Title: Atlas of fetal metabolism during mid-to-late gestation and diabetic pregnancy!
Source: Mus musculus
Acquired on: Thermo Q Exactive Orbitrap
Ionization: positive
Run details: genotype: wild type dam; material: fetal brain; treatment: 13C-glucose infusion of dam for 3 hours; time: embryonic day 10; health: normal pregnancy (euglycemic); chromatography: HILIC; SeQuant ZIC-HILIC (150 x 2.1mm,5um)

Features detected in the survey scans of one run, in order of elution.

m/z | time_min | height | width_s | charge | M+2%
189.123 | 2.78 | 6.0e4 | 66 | - | -
282.240 | 2.78 | 4.9e4 | 22 | - | -
148.096 | 2.78 | 4.4e4 | 35 | - | -
212.013 | 2.78 | 3.8e4 | 66 | - | -
740.519 | 2.78 | 2.8e4 | 34 | - | -
225.123 | 2.78 | 2.3e4 | 22 | - | -
146.027 | 2.84 | 3.1e5 | 47 | - | -
380.085 | 2.84 | 8.1e4 | 47 | - | -
212.063 | 2.84 | 7.4e4 | 28 | - | -
212.116 | 2.84 | 2.9e4 | 12 | - | -
219.079 | 2.84 | 2.1e4 | 31 | - | -
72.044 | 2.84 | 1.9e4 | 31 | - | -
282.230 | 2.89 | 1.5e5 | 34 | - | -
212.130 | 2.89 | 7.1e4 | 28 | - | -
212.084 | 2.89 | 6.5e4 | 31 | - | -
271.074 | 2.89 | 5.3e4 | 44 | - | -
317.148 | 2.89 | 4.7e4 | 56 | - | -
468.190 | 2.89 | 4.2e4 | 22 | - | -
192.189 | 2.89 | 3.6e4 | 16 | - | -
280.315 | 2.89 | 3.4e4 | 22 | - | -
256.058 | 2.89 | 2.9e4 | 56 | - | -
244.997 | 2.89 | 2.8e4 | 28 | - | -
305.084 | 2.89 | 2.6e4 | 28 | - | -
365.206 | 2.89 | 2.5e4 | 92 | - | -
309.325 | 2.94 | 1.9e5 | 50 | 1 | -
168.065 | 2.94 | 1.9e5 | 34 | - | -
170.081 | 2.94 | 1.5e5 | 50 | - | -
139.050 | 2.94 | 8.9e4 | 88 | - | -
124.039 | 2.94 | 7.5e4 | 37 | - | -
304.299 | 2.94 | 6.8e4 | 44 | - | -
211.143 | 2.94 | 4.4e4 | 60 | - | -
203.102 | 2.94 | 3.3e4 | 66 | - | -
252.108 | 2.94 | 3.1e4 | 31 | - | -
154.061 | 2.94 | 3.1e4 | 41 | - | -
401.246 | 2.94 | 2.6e4 | 108 | - | -
764.519 | 2.94 | 2.4e4 | 19 | - | -
174.112 | 2.99 | 1.6e5 | 88 | - | -
282.294 | 2.99 | 1.4e5 | 41 | - | -
240.101 | 2.99 | 1.3e5 | 41 | 1 | -
286.102 | 2.99 | 9.0e4 | 38 | - | -
140.034 | 2.99 | 8.9e4 | 34 | - | -
236.167 | 2.99 | 5.9e4 | 47 | - | -
245.149 | 2.99 | 5.6e4 | 123 | - | -
377.144 | 2.99 | 4.2e4 | 41 | - | -
245.058 | 2.99 | 3.9e4 | 47 | - | -
462.149 | 2.99 | 3.4e4 | 28 | - | -
212.178 | 2.99 | 2.6e4 | 22 | - | -
244.117 | 2.99 | 2.4e4 | 124 | - | -
279.133 | 2.99 | 2.1e4 | 66 | - | -
148.133 | 3.05 | 1.5e5 | 37 | - | -
219.018 | 3.05 | 5.7e4 | 44 | - | -
219.133 | 3.05 | 4.3e4 | 47 | - | -
232.190 | 3.05 | 4.0e4 | 47 | - | -
150.055 | 3.05 | 3.4e4 | 28 | - | -
196.117 | 3.05 | 3.2e4 | 34 | - | -
260.159 | 3.05 | 2.8e4 | 34 | - | -
217.179 | 3.05 | 2.6e4 | 60 | - | -
332.184 | 3.05 | 2.1e4 | 102 | - | -
206.080 | 3.10 | 6.3e4 | 38 | - | -
151.061 | 3.10 | 5.0e4 | 44 | - | -
205.085 | 3.10 | 3.8e4 | 143 | - | -
179.063 | 3.10 | 3.3e4 | 196 | - | -
280.162 | 3.10 | 1.9e4 | 63 | - | -
172.042 | 3.10 | 1.8e4 | 25 | - | -
283.103 | 3.15 | 1.2e5 | 38 | - | -
282.326 | 3.15 | 1.2e5 | 19 | - | -
168.101 | 3.15 | 1.0e5 | 41 | - | -
254.101 | 3.15 | 4.0e4 | 50 | - | -
229.081 | 3.15 | 2.6e4 | 31 | - | -
118.123 | 3.15 | 2.5e4 | 34 | - | -
164.091 | 3.15 | 2.4e4 | 47 | - | -
221.015 | 3.15 | 2.0e4 | 35 | - | -
212.105 | 3.20 | 5.3e4 | 35 | - | -
282.335 | 3.20 | 5.0e4 | 25 | - | -
312.129 | 3.20 | 4.8e4 | 38 | - | -
262.091 | 3.20 | 3.8e4 | 41 | - | -
139.017 | 3.20 | 2.7e4 | 130 | - | -
215.163 | 3.20 | 2.3e4 | 72 | - | -
223.107 | 3.20 | 1.8e4 | 22 | - | -
224.091 | 3.20 | 1.8e4 | 38 | - | -
231.251 | 3.20 | 1.8e4 | 19 | - | -
173.117 | 3.20 | 1.7e4 | 41 | - | -
281.294 | 3.26 | 1.8e5 | 50 | 1 | -
400.243 | 3.26 | 1.1e5 | 148 | - | -
261.120 | 3.26 | 6.0e4 | 97 | - | -
165.086 | 3.26 | 5.0e4 | 44 | - | -
390.222 | 3.26 | 4.0e4 | 63 | - | -
169.060 | 3.26 | 3.9e4 | 47 | - | -
208.190 | 3.26 | 3.5e4 | 91 | - | -
236.091 | 3.26 | 2.8e4 | 38 | - | -
206.066 | 3.26 | 2.5e4 | 127 | - | -
260.148 | 3.26 | 2.1e4 | 47 | - | -
262.143 | 3.26 | 2.1e4 | 25 | - | -
245.117 | 3.26 | 2.0e4 | 38 | - | -
128.107 | 3.26 | 1.9e4 | 35 | - | -
192.166 | 3.26 | 1.7e4 | 22 | - | -
453.186 | 3.31 | 1.4e5 | 41 | 1 | -
220.081 | 3.31 | 1.4e5 | 53 | - | -
113.035 | 3.31 | 5.8e4 | 44 | - | -
236.072 | 3.31 | 5.1e4 | 155 | - | -
